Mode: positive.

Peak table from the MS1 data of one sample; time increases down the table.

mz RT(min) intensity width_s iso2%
145.933 8.79 1.4e1 3 -
154.998 8.79 1.8e1 3 -
126.963 8.79 8.3e0 4 -
184.987 8.81 1.3e1 6 -
130.011 8.82 1.5e1 15 -
111.521 8.83 1.6e1 15 -
114.972 8.84 1.0e1 12 -
139.992 8.85 1.9e1 4 -
165.988 8.85 9.0e0 3 -
176.980 8.85 8.1e0 4 -
154.996 8.86 1.6e1 6 -
145.936 8.87 1.5e1 4 -
143.962 8.87 1.3e1 3 -
142.967 8.87 9.1e0 4 -
156.975 8.90 1.2e1 4 -
172.000 8.92 1.9e1 4 -
143.966 8.93 2.3e1 9 -
115.968 8.94 2.0e1 7 -
186.962 8.95 4.9e1 16 -
241.891 8.96 1.6e1 9 -
102.013 8.96 1.0e1 5 -
111.525 8.96 1.6e1 6 -
112.521 8.96 1.1e1 11 -
158.008 8.97 2.9e1 21 -
115.971 8.97 1.5e1 2 -
112.958 8.99 1.6e1 9 -
100.013 8.99 8.1e0 10 -
182.981 9.00 1.5e1 5 -
143.962 9.00 1.5e1 6 -
279.234 9.01 1.7e1 5 -
110.020 9.01 3.6e1 91 -
115.967 9.01 2.5e1 13 -
169.985 9.01 1.6e1 6 -
223.997 9.02 1.0e1 6 -
159.968 9.03 1.2e1 5 -
141.003 9.03 1.0e1 4 -
139.995 9.04 2.2e1 5 -
100.511 9.05 2.3e1 35 -
184.983 9.05 1.5e1 3 -
144.989 9.05 8.1e0 3 -
117.937 9.07 9.1e0 7 -
153.986 9.07 9.0e0 5 -
149.027 9.07 1.3e1 3 -
114.972 9.07 9.6e0 6 -
102.091 9.07 9.1e0 6 -
113.017 9.08 1.2e1 4 -
303.892 9.08 1.0e1 4 -
419.233 9.09 3.5e1 7 -
171.992 9.09 1.4e1 5 -
171.999 9.10 1.4e1 6 -
796.337 9.10 1.3e1 4 -
795.349 9.11 3.5e1 2 -
440.107 9.11 1.3e1 4 -
486.106 9.12 4.6e1 4 -
425.144 9.12 3.3e1 5 -
390.209 9.12 9.6e0 4 -
110.523 9.12 8.1e0 2 -
281.111 9.12 3.5e1 4 -
263.100 9.12 1.0e1 5 -
147.073 9.13 1.8e1 3 -
127.968 9.13 8.1e0 6 -
158.010 9.14 2.4e1 10 -
288.294 9.16 2.5e1 6 -
186.961 9.17 5.2e1 10 -
117.963 9.19 1.1e1 14 -
158.006 9.20 2.4e1 6 -
159.972 9.20 1.2e1 3 -
159.966 9.21 1.3e1 5 -
154.992 9.23 1.7e1 9 -
171.994 9.24 1.4e1 3 -
303.890 9.24 1.0e1 6 -
277.187 9.26 1.6e1 5 -
102.016 9.26 8.1e0 8 -
241.891 9.28 1.5e1 4 -
111.987 9.29 2.3e1 23 -
114.975 9.32 9.9e0 5 -
141.963 9.34 3.9e1 10 -
143.044 9.34 8.1e0 6 -
139.992 9.34 2.0e1 17 -
156.975 9.34 1.7e1 3 -
171.999 9.35 1.4e1 5 -
130.018 9.35 1.2e1 6 -
145.930 9.35 8.1e0 4 -
275.206 9.36 1.1e1 6 -
169.979 9.37 1.4e1 7 -
102.011 9.37 1.2e1 2 -
165.991 9.38 8.1e0 4 -
158.009 9.39 2.4e1 14 -
153.985 9.39 9.1e0 4 -
115.969 9.40 2.5e1 47 -
111.522 9.40 2.0e1 14 -
113.017 9.40 1.1e1 12 -
186.963 9.42 4.7e1 35 -
141.964 9.42 3.5e1 8 -
130.969 9.45 5.2e1 8 -
112.016 9.45 4.6e1 5 -
241.892 9.45 1.8e1 12 -
154.993 9.46 2.1e1 3 -
112.520 9.46 9.1e0 11 -
143.969 9.47 1.6e1 7 -
114.972 9.47 1.0e1 11 -
126.958 9.48 8.1e0 6 -
101.073 9.50 1.0e1 3 -
153.990 9.50 9.1e0 8 -
130.972 9.53 4.9e1 12 -
139.994 9.53 2.7e1 3 -
184.993 9.54 1.9e1 3 -
117.961 9.54 1.4e1 4 -
145.935 9.54 1.4e1 8 -
141.962 9.56 3.4e1 8 -
158.006 9.57 2.8e1 12 -
172.000 9.58 1.1e1 10 -
111.521 9.60 1.8e1 4 -
258.890 9.60 1.3e1 6 -
139.991 9.61 2.6e1 10 -
113.014 9.62 9.6e0 3 -
111.525 9.64 1.9e1 4 -
141.994 9.64 1.0e1 3 -
194.121 9.65 8.9e0 3 -
130.969 9.67 4.3e1 8 -
112.964 9.69 1.4e1 5 -
114.977 9.70 9.1e0 2 -
130.015 9.71 1.6e1 6 -
171.997 9.71 1.5e1 6 -
143.966 9.72 2.3e1 13 -
169.979 9.72 1.8e1 4 -
241.895 9.72 1.7e1 5 -
111.523 9.73 1.6e1 4 -
110.023 9.75 2.6e1 6 -
128.956 9.78 4.9e1 45 -
130.012 9.81 1.6e1 11 -
169.987 9.82 1.9e1 3 -
111.524 9.82 1.7e1 4 -
102.013 9.82 1.0e1 4 -
140.995 9.83 1.1e1 5 -
100.013 9.84 1.0e1 4 -
130.972 9.85 4.5e1 72 -
139.989 9.86 2.5e1 9 -
172.004 9.87 1.1e1 7 -
143.963 9.88 1.6e1 6 -
156.971 9.88 1.1e1 6 -
110.020 9.89 3.1e1 20 -
114.975 9.89 1.1e1 5 -
111.985 9.89 2.2e1 10 -
115.970 9.89 2.0e1 8 -
236.947 9.89 8.1e0 8 -
145.944 9.90 1.8e1 4 -
159.972 9.90 1.2e1 4 -
141.965 9.91 4.6e1 17 -
155.001 9.93 1.6e1 7 -
113.017 9.93 1.3e1 29 -
128.953 9.94 3.9e1 8 -
241.894 9.94 1.4e1 8 -
169.982 9.95 1.5e1 5 -
236.938 9.95 9.1e0 6 -
130.012 9.96 1.4e1 5 -
101.013 9.96 8.1e0 3 -
139.991 9.97 2.3e1 5 -
387.199 9.97 1.6e1 5 -
100.013 9.97 1.0e1 11 -
158.008 10.00 2.2e1 4 -
141.003 10.00 1.0e1 3 -
114.975 10.01 1.2e1 3 -
156.995 10.01 8.1e0 3 -
139.988 10.02 2.4e1 4 -
115.968 10.02 1.8e1 4 -
154.993 10.03 2.0e1 6 -
159.971 10.03 1.3e1 7 -
112.521 10.05 1.4e1 7 -
145.935 10.05 1.2e1 6 -
101.073 10.05 1.1e1 3 -
446.259 10.09 3.1e1 3 -
318.306 10.11 2.3e1 4 -
143.964 10.11 2.3e1 11 -
159.974 10.13 1.4e1 4 -
346.308 10.16 4.3e1 5 -
135.122 10.16 2.1e1 4 -
154.988 10.16 1.7e1 4 -
115.969 10.18 2.2e1 10 -
111.984 10.18 2.1e1 10 -
360.320 10.19 3.5e1 3 -
158.010 10.19 2.5e1 13 -
182.983 10.19 1.7e1 5 -
114.972 10.19 9.8e0 21 -
171.997 10.20 1.0e1 15 -
100.510 10.21 2.9e1 31 -
115.971 10.23 2.0e1 4 -
169.985 10.26 1.1e1 4 -
241.890 10.27 1.7e1 8 -
390.323 10.27 3.7e1 4 -
346.301 10.28 4.5e1 6 -
135.120 10.28 2.4e1 5 -
111.521 10.28 2.0e1 5 -
112.960 10.28 1.5e1 5 -
112.519 10.28 1.4e1 20 -
404.347 10.29 3.3e1 12 -
111.985 10.29 1.9e1 8 -
705.853 10.31 1.0e1 4 -
515.331 10.32 2.2e1 6 -
705.336 10.32 2.0e1 5 -
154.988 10.32 1.5e1 5 -
366.154 10.33 3.3e1 5 -
111.523 10.33 2.5e1 30 -
677.385 10.33 2.5e1 5 -
130.015 10.33 1.6e1 3 -
368.151 10.33 3.6e1 4 -
696.402 10.33 1.3e1 4 -
575.277 10.33 1.2e1 5 -
165.993 10.34 1.2e1 4 -
169.985 10.35 1.8e1 7 -
140.994 10.35 1.1e1 7 -
615.315 10.35 1.1e1 4 -
144.985 10.35 9.0e0 2 -
156.989 10.36 1.3e1 2 -
172.000 10.36 1.3e1 6 -
390.330 10.38 4.6e1 7 -
112.963 10.38 1.4e1 14 -
101.073 10.38 1.1e1 6 -
381.269 10.39 4.2e1 6 -
141.963 10.40 4.6e1 20 -
145.931 10.42 9.7e0 7 -
141.002 10.44 1.4e1 4 -
102.017 10.44 8.1e0 4 -
128.956 10.45 3.9e1 29 -
432.226 10.45 8.1e0 3 -
617.256 10.46 9.1e0 7 -
130.011 10.47 1.8e1 13 -
145.957 10.48 9.9e0 6 -
492.281 10.49 4.4e1 5 -
139.026 10.49 9.1e0 3 -
158.010 10.49 1.8e1 7 -
493.270 10.49 1.0e1 5 -
452.244 10.50 1.6e1 4 -
115.968 10.51 2.3e1 33 -
141.964 10.53 3.8e1 3 -
111.520 10.54 2.7e1 6 -
186.963 10.55 4.9e1 25 -
100.510 10.57 2.5e1 16 -
699.365 10.59 5.2e1 6 -
367.154 10.59 3.4e1 5 -
261.230 10.59 3.1e1 5 -
677.388 10.59 1.5e1 3 -
515.325 10.60 2.6e1 3 -
158.007 10.60 2.4e1 8 -
368.149 10.60 1.6e1 6 -
112.518 10.60 1.3e1 9 -
293.217 10.60 3.5e1 2 -
184.989 10.60 2.0e1 6 -
140.999 10.60 1.3e1 3 -
113.969 10.61 4.7e1 7 -
497.320 10.61 1.5e1 4 -
111.985 10.66 2.1e1 4 -
186.960 10.68 3.4e1 6 -
112.963 10.68 1.6e1 4 -
111.989 10.73 1.5e1 4 -
412.213 10.73 9.1e0 5 -
184.990 10.77 2.2e1 13 -
113.017 10.77 1.4e1 13 -
279.242 10.77 9.1e0 3 -
143.967 10.78 2.4e1 22 -
154.999 10.78 1.9e1 5 -
130.010 10.79 1.3e1 9 -
199.991 10.80 1.1e1 2 -
141.966 10.82 5.1e1 12 -
158.010 10.82 2.1e1 4 -
113.018 10.83 1.8e1 22 -
169.982 10.83 1.7e1 4 -
101.072 10.83 1.3e1 4 -
112.964 10.83 1.2e1 4 -
143.963 10.84 2.1e1 8 -
111.985 10.86 1.9e1 9 -
117.966 10.86 1.4e1 5 -
141.001 10.87 2.1e1 18 -
110.021 10.88 3.8e1 180 -
140.964 10.88 8.5e0 3 -
171.997 10.88 8.5e0 4 -
141.963 10.88 4.1e1 12 -
241.892 10.88 1.8e1 5 -
130.014 10.89 1.1e1 7 -
165.988 10.89 9.1e0 5 -
112.521 10.90 1.4e1 13 -
184.988 10.91 2.6e1 6 -
114.971 10.92 9.1e0 3 -
130.009 10.93 1.1e1 4 -
117.961 10.93 8.1e0 5 -
158.005 10.94 2.4e1 8 -
154.998 10.94 1.6e1 7 -
144.986 10.97 8.7e0 13 -
112.968 10.98 1.6e1 5 -
143.966 10.98 2.3e1 7 -
100.014 10.98 1.3e1 5 -
169.979 10.98 1.0e1 8 -
186.964 10.99 4.6e1 7 -
115.970 10.99 2.0e1 12 -
137.965 10.99 8.1e0 5 -
141.969 11.01 4.9e1 3 -
112.958 11.02 1.3e1 9 -
113.966 11.03 5.2e1 26 -
169.985 11.03 1.0e1 5 -
165.992 11.03 1.0e1 4 -
115.971 11.04 3.0e1 4 -
156.988 11.04 1.2e1 2 -
141.962 11.07 2.9e1 3 -
241.889 11.07 2.2e1 2 -
128.955 11.08 3.3e1 25 -
111.984 11.08 1.4e1 2 -
115.966 11.09 2.0e1 5 -
696.439 11.09 1.2e1 3 -
102.013 11.09 1.0e1 3 -
130.019 11.10 1.0e1 5 -
139.992 11.12 3.8e1 43 -
130.010 11.12 1.2e1 9 -
558.172 11.13 4.4e1 5 -
130.971 11.13 3.2e1 24 -
469.239 11.14 4.6e1 5 -
559.174 11.14 3.8e1 4 -
561.189 11.14 3.3e1 5 -
335.255 11.14 1.9e1 5 -
186.965 11.15 3.8e1 7 -
141.967 11.15 3.8e1 7 -
1009.505 11.15 2.5e1 4 -
488.265 11.15 2.2e1 5 -
300.986 11.15 1.6e1 3 -
101.073 11.15 1.4e1 5 -
563.180 11.15 1.2e1 4 -
281.094 11.15 1.2e1 4 -
558.180 11.16 3.5e1 6 -
182.979 11.17 1.5e1 4 -
142.991 11.17 1.0e1 7 -
140.997 11.19 1.7e1 10 -
130.012 11.20 1.0e1 3 -
172.003 11.20 8.1e0 10 -
141.962 11.21 2.9e1 3 -
143.965 11.21 2.3e1 15 -
159.974 11.21 1.1e1 2 -
138.978 11.22 8.1e0 4 -
112.962 11.23 1.1e1 8 -
165.990 11.23 9.0e0 9 -
186.969 11.25 3.4e1 5 -
153.987 11.25 1.1e1 5 -
542.324 11.26 3.3e1 3 -
548.305 11.26 1.9e1 3 -
452.249 11.27 5.2e1 4 -
288.637 11.27 2.2e1 5 -
287.637 11.27 2.2e1 3 -
158.007 11.27 2.0e1 11 -
337.175 11.27 1.5e1 3 -
546.796 11.27 1.2e1 4 -
130.016 11.27 1.2e1 4 -
223.999 11.27 9.6e0 4 -
619.258 11.28 3.2e1 5 -
111.987 11.28 1.3e1 9 -
278.634 11.28 1.3e1 4 -
562.298 11.29 1.0e1 5 -
159.969 11.29 9.2e0 4 -
632.215 11.30 2.4e1 5 -
287.634 11.30 2.0e1 3 -
241.895 11.30 1.7e1 5 -
159.973 11.30 1.5e1 7 -
635.205 11.31 4.2e1 4 -
186.961 11.31 2.9e1 5 -
112.964 11.31 1.2e1 3 -
100.011 11.31 8.1e0 9 -
635.217 11.31 5.0e1 5 -
561.285 11.31 3.1e1 7 -
601.281 11.32 2.1e1 4 -
130.011 11.33 1.0e1 4 -
537.310 11.35 4.8e1 3 -
335.265 11.35 2.8e1 6 -
636.207 11.35 1.0e1 4 -
532.358 11.36 3.0e1 4 -
111.985 11.36 1.9e1 7 -
101.072 11.37 1.1e1 7 -
243.221 11.37 9.1e0 5 -
546.383 11.37 1.1e1 3 -
338.286 11.37 8.1e0 5 -
112.520 11.38 2.0e1 12 -
309.214 11.38 9.4e0 4 -
139.991 11.39 4.1e1 5 -
241.889 11.39 1.7e1 4 -
482.341 11.39 1.3e1 4 -
117.963 11.39 1.2e1 14 -
523.297 11.40 4.9e1 6 -
241.896 11.42 1.4e1 7 -
113.968 11.43 4.6e1 39 -
143.965 11.44 2.6e1 7 -
158.006 11.45 2.0e1 5 -
114.020 11.48 8.1e0 4 -
527.243 11.48 2.7e1 6 -
128.956 11.48 2.7e1 13 -
505.270 11.49 2.8e1 4 -
154.995 11.49 1.8e1 9 -
186.967 11.50 2.7e1 4 -
471.250 11.50 2.3e1 5 -
558.174 11.50 1.8e1 3 -
561.191 11.51 2.6e1 4 -
560.197 11.51 2.4e1 5 -
470.247 11.51 2.1e1 4 -
563.202 11.51 1.8e1 5 -
302.983 11.51 1.2e1 5 -
